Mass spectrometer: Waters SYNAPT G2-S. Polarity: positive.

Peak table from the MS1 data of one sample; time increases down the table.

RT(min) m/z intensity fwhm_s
12.61 385.308 2.8e2 27
12.61 931.519 2.6e2 19
12.61 689.161 2.3e2 13
12.64 371.252 3.9e2 38
12.64 366.138 3.5e2 34
12.64 613.479 3.1e2 17
12.64 124.087 3.1e2 17
12.64 911.560 3.0e2 23
12.64 255.230 2.9e2 13
12.64 359.290 2.7e2 25
12.64 340.288 2.6e2 17
12.64 161.096 2.0e2 17
12.67 170.128 3.7e2 28
12.67 583.322 3.4e2 19
12.67 859.565 2.9e2 19
12.67 829.575 2.7e2 25
12.67 937.748 2.3e2 15
12.67 369.125 2.1e2 17
12.71 272.258 3.8e2 40
12.71 395.246 3.7e2 17
12.71 453.355 2.7e2 29
12.76 724.602 2.4e2 17
12.76 177.127 2.2e2 38
12.80 383.309 3.9e2 13
12.80 567.307 3.1e2 13
12.80 263.236 3.0e2 23
12.80 932.533 1.9e2 36
12.83 109.101 2.9e2 32
12.83 644.499 2.7e2 32
12.86 393.307 3.3e2 49
12.86 419.314 2.8e2 43
12.90 722.499 4.1e2 17
12.90 473.320 3.7e2 25
12.90 694.518 3.2e2 23
12.90 547.529 3.2e2 15
12.90 295.228 3.2e2 19
12.90 638.230 3.0e2 17
12.93 663.478 4.2e2 33
12.93 458.347 4.1e2 42
12.93 973.688 3.7e2 13
12.93 885.716 3.2e2 23
12.93 804.532 2.6e2 19
12.98 854.648 3.9e2 11
12.98 399.326 3.7e2 11
13.02 927.535 4.0e2 29
13.02 881.674 3.1e2 44
13.02 368.423 2.9e2 25
13.05 732.541 4.2e2 15
13.05 629.471 3.8e2 38
13.05 899.516 3.7e2 17
13.05 689.157 3.4e2 27
13.05 546.400 3.4e2 33
13.08 949.516 3.1e2 27
13.12 342.307 3.9e2 42
13.12 929.723 3.2e2 27
13.12 425.325 3.1e2 29
13.12 577.368 2.6e2 11
13.15 841.519 3.1e2 25
13.21 951.803 4.2e2 42
13.21 842.518 4.0e2 25
13.24 619.525 3.6e2 17
13.27 372.345 4.1e2 21
13.27 455.341 3.4e2 23
13.27 607.348 3.3e2 17
13.31 654.553 3.5e2 17
13.31 606.476 3.3e2 36
13.31 673.505 3.2e2 19
13.34 761.580 4.0e2 13
13.38 367.329 3.8e2 29
13.38 424.361 3.4e2 25
13.38 903.562 2.3e2 25
13.46 912.730 4.2e2 77
13.46 293.209 3.6e2 29
13.46 109.101 3.6e2 31
13.46 897.670 2.6e2 15
13.50 595.328 3.3e2 11
13.50 777.577 2.8e2 19
13.53 453.354 4.2e2 27
13.53 698.592 3.6e2 21
13.53 965.798 3.5e2 33
13.53 696.563 3.3e2 19
13.53 413.338 3.2e2 23
13.53 838.637 3.1e2 15
13.53 807.680 3.0e2 25
13.53 277.216 2.9e2 32
13.57 586.465 3.9e2 25
13.57 953.750 3.8e2 36
13.66 837.550 4.0e2 9
13.66 523.397 3.4e2 28
13.66 670.560 3.1e2 16
13.69 329.315 3.7e2 18
13.69 932.786 2.8e2 13
13.76 831.541 4.0e2 20
13.76 789.582 3.0e2 11
13.76 496.416 2.8e2 11
13.76 721.502 2.7e2 13
13.79 869.548 3.3e2 15
13.79 98.961 2.9e2 36
13.88 884.691 3.6e2 29
13.88 421.349 3.6e2 13
13.88 165.991 3.6e2 63
13.88 654.549 3.4e2 15
13.88 819.505 3.4e2 38
13.88 691.504 3.1e2 41
13.91 633.323 3.8e2 20
13.91 164.127 3.8e2 20
13.95 345.241 3.7e2 23
13.98 888.728 4.2e2 19
14.02 645.541 4.2e2 65
14.02 212.200 4.2e2 46
14.02 167.153 3.9e2 29
14.02 439.341 3.8e2 11
14.10 682.558 4.1e2 33
14.10 845.522 3.9e2 25
14.14 925.699 4.1e2 20
14.14 761.579 3.9e2 45
14.14 587.466 2.7e2 21
14.17 441.295 3.8e2 27
14.17 831.594 3.6e2 16
14.17 721.468 3.2e2 27
14.21 256.262 4.2e2 34
14.21 871.625 4.1e2 30
14.21 932.613 4.0e2 29
14.21 872.478 3.6e2 18
14.21 856.510 3.0e2 21
14.26 779.518 4.0e2 30
14.26 723.551 3.7e2 27
14.26 855.594 3.6e2 14
14.26 368.338 3.4e2 18
14.26 333.334 3.0e2 19
14.30 797.625 4.1e2 25
14.30 369.237 4.0e2 36
14.30 584.470 3.2e2 25
14.33 975.691 2.8e2 16
14.36 343.227 4.1e2 23
